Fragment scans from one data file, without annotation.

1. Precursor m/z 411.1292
#MZ | Int.
147.0431 | 81
239.1044 | 67
241.1227 | 57
251.1053 | 88
253.1218 | 144
261.0891 | 49
267.1015 | 331
269.1169 | 117
279.1012 | 456
281.1181 | 97
297.1120 | 508
325.1094 | 67
343.1193 | 247
361.1292 | 999
